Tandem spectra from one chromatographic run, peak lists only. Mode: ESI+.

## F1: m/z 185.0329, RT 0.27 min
#Ion m/z,abundance
84.0798,13
86.0968,12
110.0738,17
124.9958,9
125.0231,8
167.0241,12
168.0061,11
185.0318,100

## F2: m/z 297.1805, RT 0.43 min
#Ion m/z,abundance
86.0994,4
120.0823,62
121.0858,4
131.0483,4
132.1020,19
136.0796,5
150.0607,2
165.0551,3
166.0872,100
167.0925,11
234.1147,3
280.1188,3

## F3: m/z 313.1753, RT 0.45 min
#Ion m/z,abundance
81.0756,4
97.0652,3
119.0501,9
123.0461,7
125.0946,4
131.0520,4
132.1026,31
136.0776,34
137.0814,4
147.1111,4
148.0625,13
150.0583,5
165.0544,25
169.1283,5
171.1137,4
182.0818,100
183.0856,9
210.0766,4
215.1368,9
217.1230,11
244.1691,3
247.2411,4
247.9848,3
248.2457,3
265.2556,7
296.0990,6
311.1247,7
311.2903,6

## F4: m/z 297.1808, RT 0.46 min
#Ion m/z,abundance
86.0987,11
87.1039,3
95.9687,2
120.0826,63
132.1033,31
133.1047,3
147.1180,2
166.0873,100
167.0911,13

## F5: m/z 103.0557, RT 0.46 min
#Ion m/z,abundance
95.0526,10
103.0544,100

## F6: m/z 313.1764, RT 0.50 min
#Ion m/z,abundance
84.0456,3
86.0985,6
87.1024,4
119.0469,4
123.0463,15
132.1018,21
133.0640,5
133.1033,7
136.0777,43
136.1234,3
137.0836,4
147.0442,13
148.0620,5
149.1259,4
151.0617,3
154.0495,3
165.0558,46
166.0895,5
168.0786,4
171.1149,5
175.1168,5
182.0815,100
183.0836,10
214.1289,3
217.1219,15
255.2379,3
294.0969,4
296.1230,7

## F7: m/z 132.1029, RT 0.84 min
#Ion m/z,abundance
84.9627,3
86.0992,100
87.1009,6
103.0561,19
104.0594,4
106.0287,3
114.0925,2
132.1030,96

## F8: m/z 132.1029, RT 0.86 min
#Ion m/z,abundance
84.9632,6
86.0981,96
87.1026,5
95.0492,2
102.0855,3
103.0567,32
104.0606,9
113.0522,2
120.9817,3
132.1032,100

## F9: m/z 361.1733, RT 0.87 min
#Ion m/z,abundance
81.0361,12
129.1015,32
136.0668,45
139.0518,13
141.1043,18
145.0630,21
147.0783,29
147.1104,12
157.0618,33
157.1026,19
176.8719,14
201.1225,40
212.0988,13
213.1603,17
229.1717,15
233.0039,12
243.1326,13
244.0924,14
244.1135,16
245.0784,16
247.1354,22
261.1422,13
271.1798,14
315.1757,14
331.2177,20
332.1031,14
359.2398,100
361.1699,14

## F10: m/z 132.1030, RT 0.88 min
#Ion m/z,abundance
77.0412,2
84.9625,3
86.0541,4
86.0992,72
87.1018,8
93.0226,7
103.0571,39
104.0524,2
113.0578,3
113.9643,2
116.0736,2
122.0229,2
132.1021,100

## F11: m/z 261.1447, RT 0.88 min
#Ion m/z,abundance
84.0463,17
84.0830,10
85.0854,6
86.0976,57
101.1101,9
130.0527,11
131.0574,19
132.0997,11
143.1168,10
148.0621,24
152.0296,10
164.1047,7
165.1686,7
171.1131,8
175.1210,11
185.1257,13
187.9730,7
197.1241,30
200.1328,8
202.0778,8
207.1326,8
218.1486,7
242.1488,9
243.0948,9
243.1362,53
243.1710,11
246.1343,18
261.1434,100

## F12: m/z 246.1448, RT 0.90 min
#Ion m/z,abundance
84.0827,29
86.0991,35
88.0436,23
102.0558,25
113.1078,25
121.0833,14
131.0596,12
132.1061,12
138.0083,14
140.9966,12
143.1194,17
166.0875,19
167.0900,20
169.1044,13
171.1141,13
175.0663,13
175.1153,17
185.0214,13
187.1106,23
188.0712,19
200.1427,22
201.1240,32
212.0956,34
224.0132,17
229.1171,29
230.1261,14
231.0926,15
246.1419,100

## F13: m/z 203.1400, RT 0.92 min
#Ion m/z,abundance
84.0815,3
86.0987,86
87.8653,3
88.1079,5
110.0218,3
124.0378,4
129.1093,4
132.1015,25
133.1051,4
136.0919,3
143.1202,3
145.0998,4
155.1150,4
156.0654,2
157.1334,6
158.0107,3
160.9739,2
173.1303,4
175.1189,2
186.1316,4
187.0744,4
194.1159,2
203.1380,100

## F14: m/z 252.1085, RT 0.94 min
#Ion m/z,abundance
88.9552,9
102.0738,18
104.0522,9
117.0537,12
120.0684,17
121.0858,11
136.0627,68
137.0480,100
138.9962,11
147.1215,19
148.0996,9
155.1414,16
158.0757,18
159.0783,15
182.0835,29
182.9466,14
193.0575,10
195.1164,9
201.1206,10
209.0944,16
209.1277,21
226.0611,11
234.8938,12
239.1199,9
242.1839,12
246.9930,11
247.0298,11
252.1066,61

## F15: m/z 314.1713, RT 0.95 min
#Ion m/z,abundance
102.0569,1
116.0736,3
126.0555,4
166.0860,3
167.0909,1
176.9455,1
181.0997,1
183.0946,1
187.9189,1
189.1239,1
195.1132,3
197.1317,1
199.1125,1
199.1686,1
213.1273,1
215.1486,1
217.1179,36
218.1213,5
219.1317,1
266.2526,1
285.2778,1
296.1525,1
312.1269,1
312.1758,1
312.1932,1
312.2984,2
312.6629,1
314.1721,100

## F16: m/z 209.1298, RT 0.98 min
#Ion m/z,abundance
84.0488,30
86.0997,27
94.0640,8
115.0894,11
120.0826,16
127.0404,9
129.1080,16
130.0860,13
138.0944,7
147.1149,10
148.0653,5
158.0926,8
175.0992,8
175.1212,100
176.0693,9
187.0976,12
192.0975,5
195.0977,11
197.1274,39
200.1225,24
201.1266,10
206.9864,12

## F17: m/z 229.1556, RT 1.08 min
#Ion m/z,abundance
84.0814,6
85.0313,11
86.1006,16
100.9836,8
110.0752,6
132.0983,6
141.9602,8
142.9875,6
147.1155,7
159.0797,7
175.1184,6
179.0700,9
181.9491,9
183.1214,7
183.1522,11
185.0887,8
197.0376,6
199.0186,12
201.0368,14
201.1204,7
201.9283,7
204.9603,8
218.1560,6
225.7708,8
227.2025,7
229.1530,100

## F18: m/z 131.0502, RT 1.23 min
#Ion m/z,abundance
77.0386,4
84.9595,7
86.1002,11
103.0573,100
104.0534,4
104.9718,5
105.0501,4
131.0515,37

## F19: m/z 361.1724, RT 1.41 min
#Ion m/z,abundance
86.0982,59
130.0507,25
130.0920,15
136.0594,61
143.0515,15
147.0789,29
166.0947,20
185.0571,15
185.1295,22
186.9837,15
191.0690,20
215.1380,26
229.0936,29
229.1214,56
230.0853,28
242.0936,18
243.1339,21
245.0808,32
247.1379,17
249.0679,21
249.1215,18
331.2132,27
342.1934,16
343.1584,28
343.2014,18
343.2280,29
359.2383,100
361.1729,49

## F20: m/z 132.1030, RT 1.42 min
#Ion m/z,abundance
86.0986,100
93.0199,8
103.0525,5
110.0237,5
113.9388,7
120.9814,5
132.1030,98

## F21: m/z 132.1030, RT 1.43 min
#Ion m/z,abundance
84.8914,8
84.9455,7
84.9644,8
86.1003,46
87.0590,4
87.1036,12
103.0564,18
104.0599,4
132.1030,100

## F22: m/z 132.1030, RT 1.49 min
#Ion m/z,abundance
85.9638,9
86.0991,100
99.0060,7
103.0588,5
132.1005,74

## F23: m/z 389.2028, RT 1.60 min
#Ion m/z,abundance
86.0975,63
115.0855,31
127.0501,44
130.0513,34
132.0983,48
147.0786,45
149.0375,32
171.1126,54
191.1084,42
197.1353,58
201.1260,42
215.1382,100
216.1406,33
221.0782,37
229.1135,38
230.1065,35
274.1003,38
281.1347,35
303.1129,42
313.8864,46
346.0912,32
359.1053,35
371.1934,66
377.2699,31
387.2829,47
387.6545,60
387.6876,33
389.1994,96

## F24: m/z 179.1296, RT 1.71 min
#Ion m/z,abundance
84.0842,17
86.0989,100
101.1072,5
117.0623,5
118.9445,4
119.0529,7
121.0356,5
124.0715,5
125.0732,4
128.0203,5
129.0800,4
129.1021,19
130.0872,9
130.1003,8
132.0606,3
132.0820,4
132.0997,7
146.1309,4
147.1116,8
148.1132,4
156.8888,7
159.0849,7
159.9669,5
167.0433,4
168.0596,5
174.1073,5
175.9951,4
179.1291,50

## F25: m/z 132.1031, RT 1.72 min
#Ion m/z,abundance
86.0992,100
87.1029,15
95.0181,8
112.0172,9
113.9660,8
120.0237,3
132.1025,88

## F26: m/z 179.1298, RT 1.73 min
#Ion m/z,abundance
83.9379,8
84.0842,40
86.0980,100
87.0987,9
95.0882,7
101.1112,6
110.0743,6
116.0746,9
117.0604,7
119.0373,7
119.0517,16
129.1044,22
130.0638,12
130.0862,9
132.0793,7
132.1048,4
142.0643,6
144.0810,7
147.1150,8
150.0021,7
152.1104,7
156.1034,7
157.1105,7
158.1235,5
159.0903,6
173.0746,5
174.2075,7
179.1276,50

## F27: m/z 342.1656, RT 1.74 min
#Ion m/z,abundance
84.0844,6
86.1005,5
110.0738,7
116.0722,29
118.0876,6
129.1031,5
133.0618,6
147.1115,5
169.1357,5
171.1117,5
173.0940,7
187.1103,6
199.1078,49
201.1240,4
209.0941,5
215.1397,9
227.1021,100
228.1078,12
228.1351,7
229.1167,20
230.1231,4
278.0987,5
306.0959,7
324.1124,5
325.1286,5
326.1724,10
340.1461,12
342.1643,91

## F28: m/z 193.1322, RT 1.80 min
#Ion m/z,abundance
82.0663,2
84.0827,5
86.0984,100
87.0983,3
98.0657,3
98.0810,3
101.1182,4
110.0211,3
110.0724,7
112.0875,4
114.0900,7
114.1064,2
116.0684,3
129.1078,3
130.0672,3
133.1001,3
133.9663,2
151.1163,3
156.0762,2
158.0905,6
164.9874,3
165.0768,3
170.1346,5
175.1202,39
185.1168,2
186.1177,3
186.1423,3
193.1303,32

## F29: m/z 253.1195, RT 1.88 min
#Ion m/z,abundance
84.0467,4
84.0826,14
86.0980,29
88.0415,6
104.0548,4
120.0822,41
121.0862,5
129.1023,7
130.0533,5
130.0883,13
132.1046,5
136.0651,4
147.1141,15
156.0804,5
159.0774,5
162.0925,3
166.0884,63
175.1243,8
192.0665,5
197.1281,4
199.1801,8
201.1289,4
207.1114,14
216.1298,4
226.1592,7
240.1344,4
243.1449,5
253.1174,100

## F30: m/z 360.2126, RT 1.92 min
#Ion m/z,abundance
86.0990,92
116.0720,11
120.0673,7
127.0886,7
129.1044,7
130.0514,11
132.1047,9
133.0604,6
148.0610,16
183.1483,8
185.1649,62
186.1235,6
186.1662,9
191.1008,9
213.1600,100
214.1170,8
214.1634,12
215.1390,9
227.1749,7
231.0592,12
243.1342,11
244.1317,11
245.1147,19
247.1291,25
261.1425,11
344.1775,7
358.2009,31
360.2116,60

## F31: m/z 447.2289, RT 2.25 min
#Ion m/z,abundance
86.0989,42
116.0726,28
129.1024,11
136.0786,22
141.1019,20
157.0994,7
159.0996,8
169.0962,20
173.1254,7
197.1266,7
201.1241,23
216.0986,8
217.1184,10
219.1346,18
221.1107,7
227.1724,7
229.1185,22
229.1568,9
247.1293,14
279.1361,9
329.1850,12
330.1713,8
332.1652,23
348.1756,9
444.2538,9
444.7444,16
445.2451,20
447.2291,100

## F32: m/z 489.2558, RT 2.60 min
#Ion m/z,abundance
86.0984,41
116.0724,11
120.0820,28
129.1039,18
147.0801,18
155.0835,12
159.0937,13
187.1088,15
197.1305,12
201.1249,28
211.1435,12
215.1389,18
217.0826,15
229.1183,27
243.1317,37
244.1339,26
245.1204,26
247.1285,16
261.1470,23
279.1316,10
341.1794,17
342.1985,13
356.1963,12
358.1610,26
376.1719,11
470.2601,15
487.2747,22
489.2557,100

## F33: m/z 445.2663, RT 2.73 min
#Ion m/z,abundance
86.0993,100
87.1012,14
116.0727,18
127.0878,20
129.1033,27
132.1013,14
136.0780,14
155.0850,16
185.1303,23
187.1080,17
201.1262,32
203.1366,20
215.1399,36
228.1332,19
229.1207,24
229.1556,42
243.1368,21
274.1760,17
284.1995,41
327.2044,13
328.1941,38
355.2363,32
356.2220,15
442.7451,15
443.2330,18
443.2698,17
443.7487,17
445.2644,78

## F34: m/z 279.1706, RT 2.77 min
#Ion m/z,abundance
84.0466,3
84.0826,3
86.0984,91
87.1010,2
110.0733,2
116.0789,2
120.0821,87
121.0836,5
129.1001,3
132.1004,3
166.0869,25
226.1626,2
233.1687,6
251.1497,2
262.1505,2
274.7992,2
279.1694,100

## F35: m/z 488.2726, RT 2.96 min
#Ion m/z,abundance
84.0479,22
86.0990,54
101.0724,25
116.0732,14
120.0824,26
129.1051,45
132.1007,19
136.0741,27
171.1100,18
197.1317,14
201.1249,55
213.1212,14
215.1400,18
225.1006,18
228.1352,15
229.1196,41
229.1553,97
242.1502,25
243.1354,26
249.1589,15
260.1607,64
262.1685,14
263.1416,15
357.1758,34
470.2689,15
478.7477,18
479.2431,20
488.2713,100

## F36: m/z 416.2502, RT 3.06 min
#Ion m/z,abundance
86.0986,71
116.0720,36
120.0827,23
129.1055,16
157.0654,18
160.1335,28
161.0946,59
169.1358,15
171.0783,17
175.1215,39
186.1199,20
189.0886,39
203.0649,19
203.0987,15
215.1381,21
229.1535,34
230.1541,21
243.1350,16
271.1751,22
272.1770,20
288.2039,27
318.1248,17
372.7279,17
401.2859,29
403.2202,15
407.2459,47
407.7495,26
416.2475,100

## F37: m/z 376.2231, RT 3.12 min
#Ion m/z,abundance
84.0833,16
86.0990,37
110.0723,16
116.0696,8
120.0822,51
129.1043,24
132.0796,7
157.0790,11
169.1340,11
171.1125,8
183.1509,13
185.1649,11
187.1076,8
188.0700,8
205.1006,11
229.1550,21
231.1071,16
245.1294,11
261.1595,9
263.1402,100
264.1431,21
324.1748,7
336.1921,9
351.6790,22
352.1833,10
374.1920,12
374.7205,13
376.2211,97

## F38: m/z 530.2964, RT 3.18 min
#Ion m/z,abundance
86.0980,17
120.0839,22
126.0216,15
129.1049,15
136.0785,11
158.0932,17
169.0980,12
173.1312,12
186.0858,13
201.1232,26
211.1455,8
217.1357,24
229.1199,10
229.1537,16
240.1353,8
245.1315,26
299.1700,19
316.1618,23
317.1671,10
412.2570,22
415.2344,28
416.2353,8
418.2102,8
460.2514,9
496.2700,32
527.3143,8
528.3228,12
530.2955,100

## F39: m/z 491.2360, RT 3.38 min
#Ion m/z,abundance
84.0836,27
86.0982,88
102.0581,25
104.0549,28
110.0727,24
116.0720,63
120.0829,100
159.0895,29
170.0567,17
181.0977,25
182.0821,26
201.1200,17
213.1279,19
217.1352,34
229.1006,26
229.1555,22
237.1317,18
245.1282,42
263.1377,94
264.1461,22
320.1586,24
376.1626,38
488.2754,21
488.3191,18
488.7537,40
488.7799,38
488.9550,28
489.5951,22

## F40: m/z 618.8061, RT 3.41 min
#Ion m/z,abundance
86.0997,14
116.0719,6
120.0825,59
121.0848,12
127.0880,7
157.1350,6
159.0950,9
171.1156,7
175.1217,11
186.0884,7
187.1478,7
201.1242,7
228.1346,6
229.1556,10
243.1456,6
263.1417,6
290.1476,6
389.2204,6
517.3105,12
518.3132,7
534.2121,6
562.2877,7
615.3306,8
615.8179,6
616.2971,9
616.3273,9
616.8286,6
618.8057,100

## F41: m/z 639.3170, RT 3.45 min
#Ion m/z,abundance
116.0707,10
120.0833,10
129.1048,18
166.0859,14
182.0960,8
187.1467,8
189.0680,9
197.1313,14
199.1021,9
201.1232,11
215.1398,10
229.1527,13
237.1241,22
254.1483,45
272.1591,24
284.1236,14
290.1169,26
327.2061,13
361.1577,10
403.2012,9
415.2160,40
416.2183,12
636.2651,11
636.3217,15
636.3696,16
637.3634,13
637.8164,10
639.3184,100

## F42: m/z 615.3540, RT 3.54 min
#Ion m/z,abundance
86.0978,46
116.0729,19
129.1048,43
147.0758,28
159.0932,19
172.0733,55
173.1329,19
197.1291,22
201.1274,23
212.1054,35
213.1215,19
215.1424,41
216.1399,25
217.1335,19
229.1214,60
229.1581,80
244.1284,24
285.1581,88
286.1304,36
341.1806,23
384.2230,67
385.2308,21
486.2560,23
534.9447,20
605.8561,30
612.3694,100
613.3677,59
615.3496,97

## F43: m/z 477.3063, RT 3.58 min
#Ion m/z,abundance
86.0988,100
116.0727,13
120.0836,31
129.1041,20
147.1103,11
155.0812,11
199.1808,82
200.1810,10
211.1469,8
213.1564,8
218.1501,8
227.1764,71
228.1769,22
229.1506,9
244.1654,7
263.1378,16
284.1255,40
331.2328,12
340.2599,31
364.2181,21
364.7190,8
369.2137,12
397.2069,15
440.2559,7
468.2648,8
474.2710,9
475.2794,14
477.3095,88

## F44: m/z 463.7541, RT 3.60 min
#Ion m/z,abundance
86.0980,12
101.0732,7
120.0820,22
129.1015,8
148.0632,5
155.0866,5
159.0911,5
169.1349,16
181.0961,7
187.1127,5
195.1132,8
197.1279,13
199.1069,7
209.0918,6
217.1332,4
219.1511,6
227.1048,6
245.1127,100
246.1214,10
294.1814,5
342.1769,12
343.1821,7
358.2093,7
361.1909,5
441.2485,9
455.2596,8
455.8737,5
463.7517,7

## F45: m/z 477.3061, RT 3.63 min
#Ion m/z,abundance
86.0992,67
87.1028,8
120.0820,7
129.1018,11
141.1033,5
155.0826,29
183.1481,9
199.1809,78
200.1859,8
215.1403,12
218.1489,15
219.1510,7
227.1758,100
228.1758,15
251.1757,6
256.1341,7
263.1383,12
284.1245,45
285.1295,8
300.1579,6
307.6790,12
340.2589,36
364.2207,19
364.7225,9
369.2106,14
397.2068,19
475.2708,12
477.3062,79

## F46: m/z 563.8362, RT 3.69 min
#Ion m/z,abundance
86.0977,32
116.0727,13
120.0834,23
129.1063,13
141.1003,12
171.1160,15
173.1298,20
183.1494,27
185.1588,10
199.1071,12
201.1247,100
209.0942,10
211.1435,25
229.1195,50
244.1316,43
341.1822,93
342.1884,19
358.1581,18
380.1501,12
395.2332,9
488.2487,13
489.2567,14
554.8287,24
561.2972,13
561.8058,11
561.9694,9
562.3171,15
563.8411,76

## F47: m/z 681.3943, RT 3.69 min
#Ion m/z,abundance
86.0998,38
147.0738,58
201.1264,26
227.1233,25
237.1322,18
244.1342,18
251.1511,22
260.1620,49
261.1606,20
351.2095,20
438.2719,42
448.2508,17
485.2702,100
486.2791,48
518.2369,18
535.3261,25
573.9708,21
594.3337,21
596.8427,26
608.3654,34
677.8294,24
678.3423,24
678.3827,21
679.0293,27
679.3280,37
679.8052,20
679.8755,26
681.3950,58

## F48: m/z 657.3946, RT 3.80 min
#Ion m/z,abundance
136.0781,11
143.1194,10
147.1153,7
159.0921,7
171.1127,10
171.1526,16
183.1494,9
187.1438,8
197.1298,10
199.1431,15
200.1418,7
201.1170,12
219.0785,7
243.1155,10
244.1389,9
263.1384,42
360.1911,100
361.1956,21
428.2066,14
459.2556,8
570.2435,9
652.5636,7
653.8453,8
654.0270,8
654.3157,12
655.3443,8
655.8413,12
657.3938,84

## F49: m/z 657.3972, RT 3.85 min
#Ion m/z,abundance
86.0972,6
136.0780,7
169.1374,9
171.1494,6
187.1056,6
198.1448,6
199.1441,9
201.1238,6
226.1206,6
254.1572,6
263.1387,60
264.1374,6
360.1933,100
361.1948,24
369.2461,6
395.2336,8
428.2099,9
429.1932,7
463.2750,6
554.2409,7
572.2144,6
642.3458,6
654.3630,6
654.8240,6
655.3237,6
655.8311,6
655.8596,8
657.3937,67

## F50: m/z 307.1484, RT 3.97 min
#Ion m/z,abundance
81.0729,7
97.9385,3
114.0554,7
116.0690,6
119.0851,4
120.0820,68
121.0852,34
122.0276,4
133.1029,7
134.1130,8
135.0783,3
161.1318,7
163.9728,6
167.9947,7
171.1392,4
173.1312,4
174.1339,5
177.0951,5
194.1190,100
195.1189,21
215.9651,11
240.9929,5
243.2112,6
248.1313,7
266.2268,9
272.0095,4
285.8016,5

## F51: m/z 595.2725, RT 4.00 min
#Ion m/z,abundance
86.1019,3
126.0225,3
209.1353,2
240.9943,3
293.1857,2
337.2475,4
338.2541,5
339.1832,2
364.1439,2
451.1952,2
462.2672,11
480.2747,8
486.2718,4
500.2127,3
504.2344,2
518.2274,9
519.2375,3
536.2345,18
537.2364,8
538.2305,3
554.1311,3
554.2461,100
555.2499,36
556.2503,9
557.2421,4
572.2594,20
573.2608,6
593.3503,3

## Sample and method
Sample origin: Mus musculus
Acquired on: maXis
Preparation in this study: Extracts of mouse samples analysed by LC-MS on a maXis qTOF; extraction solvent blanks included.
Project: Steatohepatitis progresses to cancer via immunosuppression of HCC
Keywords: HCC, NAFLD, NASH
